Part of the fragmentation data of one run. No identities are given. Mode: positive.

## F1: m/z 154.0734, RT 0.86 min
105.038; 78.9
111.130; 53.5
120.919; 66.2
134.943; 71.8
135.096; 22.5
154.074; 100.0

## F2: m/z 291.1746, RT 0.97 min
102.996; 9.4
133.095; 9.8
137.060; 6.9
140.113; 10.7
157.053; 8.7
157.083; 100.0
158.083; 12.2
159.100; 9.6
179.069; 7.2
275.006; 6.7

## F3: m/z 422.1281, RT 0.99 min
157.091; 17.3
193.056; 21.5
241.035; 22.9
287.042; 100.0
290.989; 17.8
305.046; 37.4
308.007; 20.6
320.943; 19.2
378.200; 22.0
383.218; 18.7

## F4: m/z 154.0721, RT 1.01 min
96.036; 64.0
112.002; 65.3
135.102; 100.0
138.860; 44.0
154.073; 60.0

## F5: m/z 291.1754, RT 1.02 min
157.053; 11.5
157.084; 100.0
158.084; 12.2
173.056; 12.9
209.955; 10.2
243.055; 10.0
271.017; 10.2
275.245; 11.5
289.098; 10.7
289.122; 12.9

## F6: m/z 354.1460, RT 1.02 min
109.041; 13.3
112.988; 28.9
114.990; 15.6
115.009; 14.7
154.079; 15.6
171.030; 13.3
189.043; 16.4
219.054; 100.0
237.068; 19.5
307.142; 25.5

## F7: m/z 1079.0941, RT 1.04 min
146.809; 34.8
157.081; 100.0
158.085; 51.5
595.225; 23.9
632.798; 23.9
671.969; 23.9
679.741; 21.7
785.758; 26.8
847.842; 24.6
987.641; 23.2

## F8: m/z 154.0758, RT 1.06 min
87.029; 41.3
105.036; 45.5
114.044; 52.1
115.969; 47.9
125.049; 60.4
134.055; 47.1
135.962; 44.6
136.037; 35.5
143.043; 37.2
154.072; 100.0

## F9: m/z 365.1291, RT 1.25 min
123.159; 52.3
127.992; 97.7
221.167; 65.9
302.848; 61.4
319.158; 100.0
319.820; 93.2
322.885; 81.9
324.163; 54.6
332.178; 79.6
363.175; 43.2

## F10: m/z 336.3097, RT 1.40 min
155.801; 53.9
158.949; 63.5
203.178; 71.1
259.862; 65.4
277.875; 57.7
291.108; 75.0
295.919; 61.5
313.156; 100.0
313.301; 17.3
319.283; 34.6

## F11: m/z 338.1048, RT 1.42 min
158.970; 80.4
241.057; 71.4
252.854; 55.4
279.024; 57.1
291.975; 73.2
296.128; 78.6
297.143; 60.7
311.180; 100.0
319.269; 75.0
338.106; 69.6

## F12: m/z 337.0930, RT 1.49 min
255.106; 83.9
256.112; 78.6
297.129; 69.7
298.132; 73.2
311.194; 60.7
313.209; 67.9
314.136; 89.3
319.190; 83.9
319.283; 100.0
335.196; 76.8

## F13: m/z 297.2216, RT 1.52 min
87.111; 13.9
257.257; 100.0
273.019; 67.5
275.254; 34.9

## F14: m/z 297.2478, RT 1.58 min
133.160; 73.3
193.068; 81.7
201.130; 70.0
213.966; 100.0
230.910; 83.3
236.154; 70.0
239.224; 71.6
256.960; 73.3
257.252; 81.7
277.192; 80.0

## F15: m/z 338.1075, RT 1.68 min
184.103; 100.0
257.231; 59.2
309.143; 68.5
313.188; 66.7
313.216; 59.2
314.214; 61.1
316.143; 70.3
317.142; 68.5
319.279; 83.3
328.222; 68.5

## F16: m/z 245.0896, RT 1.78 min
135.047; 61.7
183.127; 71.7
201.050; 63.3
208.981; 100.0
211.107; 81.7
216.128; 80.0
225.151; 61.7
229.068; 53.3
243.141; 65.0
243.231; 43.3

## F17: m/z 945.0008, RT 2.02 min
498.720; 51.3
513.117; 56.4
571.208; 100.0
717.858; 69.2
768.818; 43.6
777.407; 25.6
791.354; 59.0
868.084; 66.7
944.988; 84.6

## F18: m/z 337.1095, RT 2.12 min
149.124; 88.2
158.962; 88.2
255.097; 96.1
259.962; 84.4
277.232; 88.2
289.111; 96.1
301.240; 92.1
311.173; 88.2
312.948; 100.0
335.185; 100.0

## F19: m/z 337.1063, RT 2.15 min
133.082; 20.3
243.126; 15.6
255.104; 18.6
257.101; 8.2
296.135; 11.3
319.280; 18.6
335.156; 14.3
337.103; 100.0

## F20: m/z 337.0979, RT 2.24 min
97.000; 96.5
167.975; 66.7
229.207; 64.9
230.030; 70.2
255.104; 100.0
267.089; 68.4
273.119; 70.2
298.225; 73.7
314.101; 68.4
319.283; 64.9

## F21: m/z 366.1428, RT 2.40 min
144.939; 55.2
186.888; 100.0
205.078; 58.6
241.110; 84.5
269.081; 77.6
277.159; 63.8
278.968; 86.2
313.210; 75.9
323.225; 65.5
341.185; 81.1

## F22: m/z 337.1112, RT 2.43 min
109.968; 21.5
133.072; 6.5
221.223; 15.8
252.285; 26.3
255.107; 16.2
314.141; 14.6
315.150; 12.1
337.106; 100.0

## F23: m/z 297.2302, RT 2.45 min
117.963; 74.6
137.000; 80.6
211.947; 73.1
239.145; 83.6
257.245; 100.0
276.153; 68.6
279.028; 58.2
279.990; 58.2
294.730; 74.6
295.188; 61.2

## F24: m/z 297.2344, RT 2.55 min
121.101; 26.9
147.073; 24.2
201.195; 25.3
206.909; 20.9
239.238; 42.3
257.246; 25.8
269.189; 33.5
275.122; 25.3
291.109; 29.7
297.236; 100.0

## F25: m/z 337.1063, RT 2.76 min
112.918; 11.3
213.064; 11.3
217.876; 11.5
222.922; 13.1
236.046; 11.8
249.046; 16.2
266.328; 12.8
281.053; 11.0
325.056; 11.5
337.105; 100.0

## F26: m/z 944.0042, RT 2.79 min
313.128; 17.8
396.932; 22.3
444.105; 20.8
490.776; 18.8
707.739; 21.3
737.064; 20.8
858.591; 19.3
872.557; 19.3
882.202; 19.3
943.994; 100.0

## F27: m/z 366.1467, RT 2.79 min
151.986; 82.3
198.987; 74.5
215.815; 62.7
243.098; 82.3
302.080; 33.3
308.884; 80.4
323.210; 78.4
357.714; 100.0
359.256; 70.6

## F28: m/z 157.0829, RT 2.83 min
95.970; 19.1
98.083; 6.5
99.047; 19.5
111.079; 20.0
113.963; 16.7
116.973; 14.4
143.067; 18.6
146.048; 27.4
155.074; 29.3
157.081; 100.0

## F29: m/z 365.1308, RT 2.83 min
134.987; 24.2
194.237; 14.3
211.987; 18.1
234.148; 23.1
241.147; 20.3
278.981; 19.2
316.905; 25.3
317.199; 15.9
335.226; 24.7
365.134; 100.0

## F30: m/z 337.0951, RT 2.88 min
110.041; 72.9
151.092; 77.9
178.992; 77.9
239.028; 83.0
273.112; 66.1
277.037; 93.2
291.122; 67.8
294.224; 71.2
310.086; 69.5
326.015; 100.0

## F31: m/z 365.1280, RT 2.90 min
169.949; 20.5
250.884; 15.8
257.139; 28.4
300.906; 20.0
307.215; 17.7
322.057; 17.7
324.150; 16.7
325.053; 10.2
330.900; 17.2
365.133; 100.0

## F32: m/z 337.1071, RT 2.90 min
151.100; 24.2
208.904; 12.8
221.214; 13.7
253.096; 19.9
277.096; 17.5
280.226; 4.7
314.137; 10.0
335.168; 20.4
337.109; 100.0

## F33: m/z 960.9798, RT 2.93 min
571.517; 73.6
704.129; 75.4
741.021; 75.4
801.149; 75.4
833.209; 75.4
871.119; 75.4
889.123; 88.6
906.154; 75.4
913.791; 77.3
960.988; 100.0

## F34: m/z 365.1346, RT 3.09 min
170.209; 16.4
216.960; 18.1
228.834; 13.7
282.965; 14.7
284.138; 16.7
285.845; 18.4
296.177; 14.7
300.916; 15.4
340.277; 14.7
365.134; 100.0

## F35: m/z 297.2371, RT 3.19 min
175.152; 25.6
194.121; 21.1
212.983; 19.6
229.078; 23.6
239.237; 24.6
251.155; 21.6
257.247; 19.6
258.949; 20.6
275.255; 25.1
297.238; 100.0

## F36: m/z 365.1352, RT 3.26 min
157.083; 17.8
192.872; 10.2
256.941; 20.8
265.154; 16.1
268.699; 15.7
301.174; 16.1
344.893; 9.7
355.182; 11.4
363.281; 10.2
365.139; 100.0

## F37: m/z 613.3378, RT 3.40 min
264.730; 15.6
270.133; 19.3
297.147; 22.0
297.226; 16.5
377.728; 22.5
444.789; 21.1
461.132; 30.3
592.539; 19.3
610.408; 19.7
613.336; 100.0

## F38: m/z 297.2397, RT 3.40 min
125.133; 26.5
161.056; 40.0
162.873; 28.1
239.239; 23.8
243.008; 26.5
257.133; 24.9
257.251; 28.1
258.251; 22.7
295.136; 28.6
297.237; 100.0

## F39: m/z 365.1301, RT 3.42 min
118.025; 20.0
200.994; 26.4
223.152; 17.9
240.017; 17.4
243.098; 17.0
251.953; 14.5
276.100; 19.2
325.161; 15.3
363.171; 15.3
365.133; 100.0

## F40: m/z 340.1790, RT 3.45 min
163.076; 23.0
194.029; 22.4
211.064; 19.9
290.891; 23.0
294.340; 24.5
301.064; 18.9
314.221; 23.0
338.104; 38.3
338.338; 34.7
340.180; 100.0

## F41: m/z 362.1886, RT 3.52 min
151.009; 19.2
163.094; 18.8
190.936; 21.2
232.080; 21.2
246.886; 17.7
316.055; 21.2
331.954; 20.8
351.702; 17.7
352.206; 20.8
362.188; 100.0

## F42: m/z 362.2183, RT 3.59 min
135.054; 72.2
204.079; 62.9
219.120; 70.4
232.067; 83.3
243.151; 100.0
248.039; 72.2
287.165; 85.2
324.192; 79.6
333.970; 77.8
340.211; 83.3

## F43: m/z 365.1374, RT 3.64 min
171.027; 89.1
204.078; 60.9
219.046; 76.1
225.853; 100.0
233.214; 26.1
251.183; 26.1
254.017; 50.0
352.418; 82.6
360.320; 32.6

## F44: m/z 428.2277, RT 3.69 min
257.928; 15.5
274.996; 16.7
353.219; 12.9
380.456; 16.1
384.052; 18.3
403.207; 13.9
417.241; 17.7
417.719; 13.9
425.710; 17.7
428.222; 100.0

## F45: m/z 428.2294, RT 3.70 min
197.027; 13.3
231.094; 12.0
243.145; 14.1
299.095; 11.7
301.071; 12.0
417.247; 12.0
417.752; 13.9
425.229; 14.4
425.756; 15.8
428.231; 100.0

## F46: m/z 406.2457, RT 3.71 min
191.060; 45.6
199.118; 100.0
199.918; 43.3
227.202; 34.4
278.217; 44.4
297.233; 42.2
324.074; 41.1
339.221; 51.1
397.190; 33.3
404.211; 40.0

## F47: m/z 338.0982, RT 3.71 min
184.815; 100.0
202.849; 62.9
205.069; 72.2
274.986; 66.7
287.840; 70.4
316.161; 75.9
319.166; 66.7
322.206; 70.4
331.211; 72.2
336.183; 74.1

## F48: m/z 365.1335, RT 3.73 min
142.021; 11.9
160.073; 14.6
241.076; 17.0
279.181; 11.3
285.138; 12.8
298.995; 10.4
341.232; 13.1
363.111; 10.4
363.179; 21.4
365.133; 100.0

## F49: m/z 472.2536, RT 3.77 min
320.177; 6.6
329.041; 7.9
375.851; 7.0
439.262; 7.3
461.264; 9.6
462.266; 14.3
469.328; 8.3
469.769; 13.8
470.290; 9.6
472.254; 100.0

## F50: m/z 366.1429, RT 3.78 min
127.979; 58.8
192.903; 42.6
204.025; 69.1
244.105; 52.9
245.996; 48.5
257.136; 52.9
301.013; 45.6
322.021; 44.1
328.161; 66.2
366.142; 100.0

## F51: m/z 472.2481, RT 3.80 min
185.029; 11.7
265.164; 11.9
337.095; 16.9
391.913; 10.3
432.986; 13.7
461.270; 9.9
461.765; 22.2
465.154; 11.9
469.791; 26.5
472.255; 100.0

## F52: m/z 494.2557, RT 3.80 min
137.156; 82.2
209.074; 77.4
407.961; 87.1
409.905; 90.3
424.918; 72.6
430.133; 91.9
437.137; 90.3
483.279; 85.4
484.786; 77.4
492.283; 100.0

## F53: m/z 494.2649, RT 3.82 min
195.090; 4.6
207.924; 4.7
226.947; 4.8
396.818; 5.3
424.754; 5.0
483.269; 14.0
483.774; 4.8
491.792; 14.1
492.293; 9.4
494.266; 100.0

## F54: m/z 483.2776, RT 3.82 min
217.004; 17.8
340.153; 19.1
369.958; 14.5
407.772; 16.2
416.971; 14.5
437.257; 14.9
450.462; 20.1
461.264; 18.5
472.271; 28.1
483.280; 100.0

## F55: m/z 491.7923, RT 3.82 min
211.009; 47.3
226.072; 54.9
293.173; 45.1
409.949; 48.3
444.949; 58.2
450.872; 45.1
483.774; 100.0
484.028; 48.3
489.315; 56.0
491.788; 83.5

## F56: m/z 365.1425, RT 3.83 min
239.139; 72.4
289.142; 87.9
305.905; 70.7
323.215; 81.0
333.188; 100.0
351.934; 25.9

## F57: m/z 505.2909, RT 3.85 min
210.116; 45.0
227.892; 34.9
232.125; 34.9
276.156; 40.3
348.220; 39.5
385.012; 33.3
391.109; 33.3
494.284; 33.3
494.802; 43.4
505.287; 100.0

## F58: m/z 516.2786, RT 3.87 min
189.049; 8.8
425.841; 7.4
484.168; 8.2
505.284; 18.7
505.718; 9.3
506.806; 7.6
513.809; 29.3
514.272; 8.8
514.313; 9.6
516.279; 100.0

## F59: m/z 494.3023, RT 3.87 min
220.942; 43.3
243.024; 40.4
243.151; 39.4
265.161; 61.5
319.888; 42.3
330.899; 36.5
363.171; 49.0
365.127; 55.8
452.221; 52.9
494.297; 100.0

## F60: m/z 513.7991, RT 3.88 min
177.109; 80.7
222.142; 63.1
243.149; 84.2
244.157; 68.4
353.215; 64.9
357.199; 82.5
397.234; 64.9
472.009; 70.2
503.831; 96.4
513.800; 100.0

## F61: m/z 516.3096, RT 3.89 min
177.112; 35.4
243.148; 39.2
265.160; 41.5
287.179; 42.3
337.090; 35.4
473.372; 33.1
505.781; 41.5
513.820; 35.4
514.312; 36.2
516.315; 100.0

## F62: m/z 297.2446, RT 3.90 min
97.098; 57.8
140.076; 46.5
198.028; 7.0
232.922; 60.6
239.228; 64.8
248.917; 36.6
251.174; 39.4
257.247; 100.0
263.132; 77.5
295.198; 29.6

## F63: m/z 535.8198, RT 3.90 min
221.134; 68.8
311.932; 53.2
346.855; 53.2
365.843; 55.9
375.075; 80.5
397.246; 74.0
505.807; 54.5
527.303; 83.1
527.801; 72.7
535.817; 100.0

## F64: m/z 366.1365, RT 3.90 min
100.026; 72.7
259.846; 40.2
291.013; 48.0
300.916; 55.8
301.213; 41.6
313.209; 67.5
315.171; 49.3
340.219; 72.7
341.236; 46.7
366.135; 100.0

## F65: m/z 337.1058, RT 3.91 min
118.038; 15.3
134.999; 18.0
135.055; 15.6
151.095; 15.3
195.126; 15.9
226.216; 16.3
248.971; 16.6
273.135; 16.6
298.160; 14.9
337.102; 100.0

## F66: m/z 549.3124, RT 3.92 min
177.104; 33.5
200.980; 32.2
254.135; 41.5
330.187; 34.2
539.503; 40.1
546.284; 31.6
546.801; 34.2
546.842; 37.5
547.332; 48.7
549.313; 100.0

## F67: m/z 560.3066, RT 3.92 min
468.914; 25.7
528.058; 18.1
535.844; 22.1
537.010; 18.6
550.331; 18.6
553.265; 20.8
557.815; 53.5
558.309; 21.2
558.337; 18.6
560.309; 100.0

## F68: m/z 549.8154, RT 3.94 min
232.125; 64.4
254.068; 71.2
276.163; 71.2
353.088; 64.4
364.709; 100.0
365.135; 63.0
384.076; 79.4
481.247; 63.0
501.118; 84.9
539.855; 76.7

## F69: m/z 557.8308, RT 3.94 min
208.881; 74.2
265.164; 82.3
283.163; 64.5
331.711; 100.0
494.918; 77.4
517.205; 100.0
536.507; 66.1
549.311; 69.3
555.313; 83.9
557.838; 69.3

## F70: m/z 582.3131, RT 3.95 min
105.059; 30.0
320.693; 34.7
327.228; 33.3
441.852; 32.7
551.015; 37.3
561.880; 36.0
571.322; 30.7
571.826; 38.0
579.840; 76.0
580.341; 100.0

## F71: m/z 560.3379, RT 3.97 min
243.150; 24.1
244.145; 21.3
265.159; 17.0
309.178; 14.2
310.187; 16.0
377.090; 15.2
397.243; 24.8
424.885; 14.5
473.445; 19.9
560.334; 100.0

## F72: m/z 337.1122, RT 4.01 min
139.116; 83.0
230.997; 62.3
284.789; 100.0
299.832; 45.3
319.066; 62.3
322.213; 73.6
334.886; 43.4

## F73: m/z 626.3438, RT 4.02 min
306.151; 6.0
351.034; 8.0
427.490; 6.5
473.090; 6.2
578.561; 6.0
592.824; 7.1
605.500; 6.1
614.339; 6.8
615.859; 7.2
626.346; 100.0

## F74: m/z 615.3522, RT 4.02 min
156.154; 16.3
191.060; 13.5
199.091; 18.9
326.216; 12.4
402.212; 13.0
573.331; 13.8
581.864; 13.0
612.884; 19.2
613.387; 13.8
615.357; 100.0

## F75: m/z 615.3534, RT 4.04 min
102.065; 58.7
325.024; 81.0
350.415; 65.1
501.087; 58.7
532.421; 87.3
557.308; 60.3
593.484; 71.4
612.869; 82.5
613.388; 71.4
615.351; 100.0

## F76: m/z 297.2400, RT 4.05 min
98.103; 28.1
122.996; 22.5
133.095; 33.7
203.939; 35.6
226.947; 24.4
257.242; 27.5
260.215; 26.2
275.248; 30.6
295.222; 27.5
297.238; 100.0

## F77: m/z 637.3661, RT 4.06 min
293.143; 37.6
462.098; 35.2
567.086; 36.0
571.636; 35.2
578.964; 35.2
612.855; 39.2
616.013; 44.8
634.885; 80.0
635.376; 52.0
637.367; 100.0

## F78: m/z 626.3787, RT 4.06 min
111.071; 28.7
123.164; 26.4
221.134; 24.1
287.182; 24.1
371.219; 24.7
428.763; 25.3
485.298; 27.0
560.842; 31.6
623.862; 50.6
626.378; 100.0

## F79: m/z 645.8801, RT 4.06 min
258.728; 50.7
287.180; 83.6
288.909; 54.8
406.270; 56.2
509.808; 46.6
547.074; 43.9
563.532; 48.0
586.421; 54.8
637.378; 57.5
637.860; 100.0

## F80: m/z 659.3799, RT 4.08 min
265.177; 23.7
300.181; 25.8
364.212; 28.5
386.220; 28.5
511.180; 23.7
549.330; 30.6
573.837; 27.4
593.838; 23.1
656.894; 25.3
659.380; 100.0

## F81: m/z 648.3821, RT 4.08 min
221.131; 91.8
337.105; 81.6
362.220; 95.9
396.223; 77.5
494.794; 83.6
513.861; 77.5
553.775; 89.8
637.856; 83.6
646.384; 83.6
646.872; 100.0

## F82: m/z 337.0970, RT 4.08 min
238.994; 100.0
277.030; 82.3
277.706; 78.4
335.138; 68.6
335.175; 90.2

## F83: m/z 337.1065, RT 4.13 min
126.975; 10.8
180.883; 10.0
279.038; 8.7
292.928; 9.4
295.910; 12.3
298.102; 11.2
301.185; 8.8
332.988; 7.9
335.181; 7.5
337.105; 100.0

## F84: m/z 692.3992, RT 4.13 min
224.158; 29.2
485.316; 44.7
642.882; 28.6
649.744; 23.6
670.402; 31.1
681.395; 26.1
682.953; 23.6
689.918; 30.4
690.882; 30.4
692.398; 100.0

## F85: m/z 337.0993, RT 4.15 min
151.099; 12.6
177.165; 9.7
226.081; 11.4
252.845; 10.2
257.142; 9.4
289.904; 9.7
300.039; 15.0
313.086; 10.7
319.198; 11.4
337.104; 100.0

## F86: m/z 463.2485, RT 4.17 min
133.086; 46.7
177.111; 11.6
269.250; 12.8
303.035; 11.6
339.007; 10.9
346.880; 10.9
381.263; 12.8
408.262; 10.9
412.706; 12.3
463.252; 100.0

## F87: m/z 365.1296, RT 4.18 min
112.918; 15.1
195.120; 14.1
200.906; 14.5
253.107; 18.4
267.958; 11.2
274.923; 10.9
303.070; 12.2
341.210; 9.9
359.255; 12.2
365.135; 100.0

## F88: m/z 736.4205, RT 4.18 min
207.066; 19.3
470.884; 22.4
476.963; 21.3
632.852; 18.8
693.902; 20.8
710.018; 31.8
714.501; 20.3
733.915; 40.1
734.437; 27.6
736.423; 100.0

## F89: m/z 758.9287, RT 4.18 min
149.046; 87.7
305.166; 66.6
474.797; 77.2
647.076; 64.9
699.134; 64.9
714.224; 66.6
733.362; 66.6
745.143; 71.9
755.945; 100.0
756.468; 68.4

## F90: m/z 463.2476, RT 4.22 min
236.040; 10.5
263.106; 11.8
280.106; 10.7
299.808; 13.3
378.978; 11.3
388.892; 11.5
412.715; 17.7
412.981; 13.8
460.742; 13.3
463.248; 100.0

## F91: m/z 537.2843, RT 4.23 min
144.071; 34.9
188.106; 40.1
199.122; 41.5
210.112; 40.1
236.129; 39.5
349.164; 32.2
383.198; 32.2
446.285; 32.2
472.246; 37.5
537.288; 100.0

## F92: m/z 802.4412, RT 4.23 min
408.886; 28.5
633.594; 24.5
651.530; 30.5
739.867; 32.4
772.978; 25.2
799.978; 41.7
800.269; 22.5
800.427; 23.8
800.475; 35.1
802.448; 100.0

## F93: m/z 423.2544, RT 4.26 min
77.008; 64.6
201.147; 56.9
205.103; 69.2
225.109; 66.2
277.155; 72.3
331.216; 55.4
380.219; 61.5
381.096; 63.1
394.054; 100.0
405.260; 60.0

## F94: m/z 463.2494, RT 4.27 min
277.129; 12.4
421.217; 16.0
445.731; 15.5
445.983; 28.1
446.247; 16.0
449.719; 18.0
450.229; 16.2
450.508; 13.7
461.490; 15.5
463.250; 100.0

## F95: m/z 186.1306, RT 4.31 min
96.092; 33.1
127.092; 28.3
127.114; 23.5
143.994; 22.3
145.104; 100.0
146.100; 29.5
163.114; 48.2
169.127; 24.1
172.975; 25.9
186.132; 31.3

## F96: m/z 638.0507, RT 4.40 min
221.141; 71.8
265.157; 70.9
279.829; 54.5
309.192; 50.9
412.229; 52.7
499.960; 100.0
539.174; 50.0
607.020; 50.9
609.342; 60.9
635.976; 54.5

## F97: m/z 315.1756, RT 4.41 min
87.002; 10.3
149.057; 10.0
206.097; 11.7
208.176; 11.1
218.993; 13.6
239.890; 9.7
270.277; 17.6
287.725; 6.7
293.149; 8.1
315.178; 100.0

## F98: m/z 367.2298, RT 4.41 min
127.110; 25.2
149.083; 26.5
201.147; 83.2
202.152; 42.0
203.158; 24.8
275.186; 44.2
306.221; 26.1
331.212; 37.6
349.224; 23.0
365.135; 100.0

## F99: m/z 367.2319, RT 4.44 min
131.068; 44.0
149.092; 39.7
197.029; 34.2
201.146; 100.0
202.151; 46.7
275.184; 64.1
331.213; 64.7
332.226; 40.8
349.220; 45.7
365.132; 56.0

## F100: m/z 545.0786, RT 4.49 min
221.137; 88.1
243.146; 71.4
265.162; 100.0
309.189; 51.6
316.852; 45.2
323.852; 46.8
344.886; 54.0
362.694; 54.0
515.952; 46.0
542.572; 52.4

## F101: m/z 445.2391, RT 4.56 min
148.976; 69.4
177.175; 44.4
187.002; 54.1
258.993; 68.0
293.170; 55.5
315.181; 65.3
331.131; 47.2
331.207; 50.0
346.877; 45.8
437.731; 100.0

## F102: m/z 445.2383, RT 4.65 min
181.013; 6.2
266.004; 5.9
274.191; 6.3
305.901; 5.7
338.176; 7.1
366.040; 6.6
366.254; 5.7
373.077; 6.5
403.890; 5.7
445.239; 100.0

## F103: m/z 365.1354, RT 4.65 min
228.990; 11.8
241.137; 16.8
265.018; 17.1
281.043; 16.8
282.904; 13.8
321.220; 15.1
326.155; 12.2
330.125; 14.5
353.432; 13.5
365.133; 100.0

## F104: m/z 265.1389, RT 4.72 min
102.097; 16.7
131.082; 14.3
136.053; 15.0
168.081; 13.9
188.915; 15.3
224.110; 16.7
225.097; 8.2
236.291; 11.9
263.120; 17.0
265.139; 100.0

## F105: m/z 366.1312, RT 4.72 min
306.232; 42.6
306.929; 44.0
322.195; 53.3
327.000; 49.3
337.799; 32.0
345.207; 42.6
351.179; 38.7
359.407; 61.3
364.249; 40.0
366.132; 100.0

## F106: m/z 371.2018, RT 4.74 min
233.001; 18.5
257.059; 11.3
328.832; 19.0
338.927; 33.9
369.147; 18.5
369.293; 38.1
371.200; 100.0

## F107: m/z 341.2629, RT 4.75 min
105.030; 93.6
161.014; 40.4
163.069; 29.3
233.126; 44.0
280.003; 24.8
329.027; 22.0
339.129; 28.4
341.268; 100.0

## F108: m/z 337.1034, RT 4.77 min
169.195; 17.0
173.082; 18.0
181.121; 18.5
242.925; 21.5
242.974; 19.5
270.284; 18.0
292.122; 18.5
311.195; 20.0
320.879; 17.5
337.105; 100.0

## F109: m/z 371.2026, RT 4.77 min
171.017; 18.5
256.078; 28.0
334.891; 23.2
341.880; 7.1
353.003; 32.7
369.239; 19.0
369.305; 23.8
371.204; 100.0

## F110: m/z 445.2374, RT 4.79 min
107.049; 10.7
183.033; 15.2
279.055; 13.3
283.944; 16.5
294.942; 12.6
299.117; 11.3
356.982; 14.6
389.050; 11.7
389.274; 11.7
445.238; 100.0

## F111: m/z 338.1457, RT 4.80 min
190.929; 100.0
221.037; 68.9
269.970; 75.8
294.874; 84.5
295.134; 56.9
298.972; 56.9
302.129; 58.6
321.322; 68.9
333.683; 81.0
335.970; 74.1

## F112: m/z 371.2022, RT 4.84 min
188.953; 9.2
219.076; 11.8
245.278; 10.9
274.907; 13.0
289.172; 8.3
298.954; 15.8
305.115; 12.8
330.139; 10.9
334.894; 7.3
371.202; 100.0

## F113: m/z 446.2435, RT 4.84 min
250.162; 25.0
252.738; 31.9
272.723; 24.1
337.087; 22.4
337.127; 27.6
361.183; 36.2
381.012; 27.6
385.950; 23.3
438.965; 30.2
446.244; 100.0

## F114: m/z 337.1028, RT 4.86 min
130.098; 60.5
141.003; 18.4
257.086; 36.8
287.132; 47.4
324.873; 86.9
335.051; 76.3
335.142; 100.0

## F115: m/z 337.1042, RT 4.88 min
190.887; 7.8
268.184; 12.7
296.029; 18.7
321.207; 11.3
327.080; 15.9
335.189; 3.9
337.105; 100.0

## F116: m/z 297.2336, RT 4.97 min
111.043; 17.8
212.918; 17.4
235.090; 19.5
239.236; 18.3
250.915; 22.4
255.011; 17.0
257.251; 23.7
276.980; 17.8
290.117; 17.4
297.237; 100.0

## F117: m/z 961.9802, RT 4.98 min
409.212; 27.5
622.853; 30.3
714.948; 36.6
823.750; 36.6
843.570; 29.6
856.016; 45.1
860.132; 35.9
861.446; 31.0
938.362; 33.1
959.962; 100.0

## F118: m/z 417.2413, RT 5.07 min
131.998; 83.9
280.872; 75.0
336.220; 100.0
354.870; 66.1
415.338; 46.4

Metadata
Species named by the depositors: Homo sapiens
Mass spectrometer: maXis
Data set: 3D molecular analysis of skin surface -man -Woman. MS/MS Data
